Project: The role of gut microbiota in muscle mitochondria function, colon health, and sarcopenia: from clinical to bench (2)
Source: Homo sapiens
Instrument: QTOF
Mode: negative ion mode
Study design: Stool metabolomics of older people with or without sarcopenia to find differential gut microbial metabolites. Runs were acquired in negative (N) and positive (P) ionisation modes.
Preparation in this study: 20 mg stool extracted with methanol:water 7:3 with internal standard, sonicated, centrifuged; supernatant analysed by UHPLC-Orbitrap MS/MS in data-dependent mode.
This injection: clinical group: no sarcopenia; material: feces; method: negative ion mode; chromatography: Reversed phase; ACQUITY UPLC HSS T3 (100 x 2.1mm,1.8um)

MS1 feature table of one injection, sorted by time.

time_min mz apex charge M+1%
6.90 420.242 5.2e2 - -
6.90 194.956 4.0e2 - -
6.90 166.866 3.9e2 - -
6.91 211.000 3.5e2 - -
6.91 185.118 3.0e2 - -
6.91 189.861 2.9e2 - -
6.91 217.850 2.9e2 - -
6.93 391.285 7.1e2 - -
6.93 491.299 3.4e2 - -
6.95 465.320 6.3e2 - -
6.95 360.144 5.8e2 - -
6.95 222.830 4.8e2 - -
6.96 448.306 8.5e2 - -
6.96 297.149 4.6e2 - -
6.96 173.013 4.4e2 - -
6.97 316.133 4.0e2 - -
6.97 499.916 2.9e2 - -
6.97 529.866 2.7e2 - -
6.98 369.173 3.9e2 - -
6.98 650.864 2.7e2 - -
6.99 143.108 9.6e2 - -
6.99 513.288 4.0e2 - -
7.00 270.974 3.0e2 - -
7.00 493.223 1.0e3 - -
7.00 556.217 6.9e2 - -
7.00 493.313 3.0e2 - -
7.02 410.230 6.8e2 - -
7.02 405.263 4.5e2 - -
7.02 313.237 4.5e2 - -
7.02 768.862 2.9e2 - -
7.03 239.164 9.1e2 - -
7.03 211.000 3.9e2 - -
7.03 399.219 3.7e2 - -
7.03 171.103 3.4e2 - -
7.04 279.158 5.7e2 - -
7.04 382.040 5.1e2 - -
7.04 427.215 3.6e2 - -
7.04 359.189 3.1e2 - -
7.05 523.307 3.8e2 - -
7.05 552.306 3.8e2 - -
7.05 385.237 3.4e2 - -
7.05 255.066 2.8e2 - -
7.06 427.260 5.5e2 - -
7.06 315.253 4.1e2 - -
7.06 269.175 3.5e2 - -
7.07 451.305 9.2e2 - -
7.07 509.307 3.4e2 - -
7.07 203.832 3.2e2 - -
7.08 515.302 3.6e2 - -
7.10 143.991 3.8e2 - -
7.10 134.868 3.7e2 - -
7.10 493.306 3.6e2 - -
7.10 467.276 3.1e2 - -
7.11 629.304 7.5e2 - -
7.13 155.144 7.7e2 - -
7.13 119.947 3.5e2 - -
7.13 224.826 3.4e2 - -
7.13 491.299 3.4e2 - -
7.14 829.434 7.8e2 1 63
7.14 793.459 5.6e2 - -
7.14 417.263 3.8e2 - -
7.15 448.305 6.3e2 - -
7.15 155.865 9.7e2 - -
7.15 269.248 3.8e2 - -
7.15 199.902 3.1e2 - -
7.16 613.298 5.5e2 1 55
7.16 410.230 4.9e2 - -
7.16 689.285 3.7e2 - -
7.16 221.155 3.4e2 - -
7.16 676.295 2.8e2 - -
7.17 135.895 3.9e2 - -
7.18 356.171 5.0e2 - -
7.18 652.297 4.8e2 - -
7.18 557.331 4.0e2 - -
7.19 768.862 3.2e2 - -
7.20 513.287 4.3e2 - -
7.20 511.272 3.6e2 - -
7.20 529.282 3.1e2 - -
7.20 267.124 9.7e2 - -
7.20 533.358 4.2e2 - -
7.21 554.106 4.9e2 - -
7.21 495.331 4.8e2 - -
7.22 550.109 1.1e3 1 38
7.22 474.245 8.3e2 - -
7.22 449.290 5.3e2 - -
7.22 547.257 4.3e2 - -
7.22 571.179 4.1e2 - -
7.22 467.279 2.9e2 - -
7.23 447.228 6.0e2 - -
7.23 485.256 5.9e2 - -
7.23 402.133 5.7e2 - -
7.23 537.228 3.3e2 - -
7.25 257.176 3.9e2 - -
7.25 509.308 4.5e2 - -
7.26 427.214 8.2e2 - -
7.27 172.884 5.3e2 - -
7.27 194.956 3.5e2 - -
7.28 191.858 3.7e2 - -
7.29 210.949 9.9e2 - -
7.29 359.189 8.9e2 - -
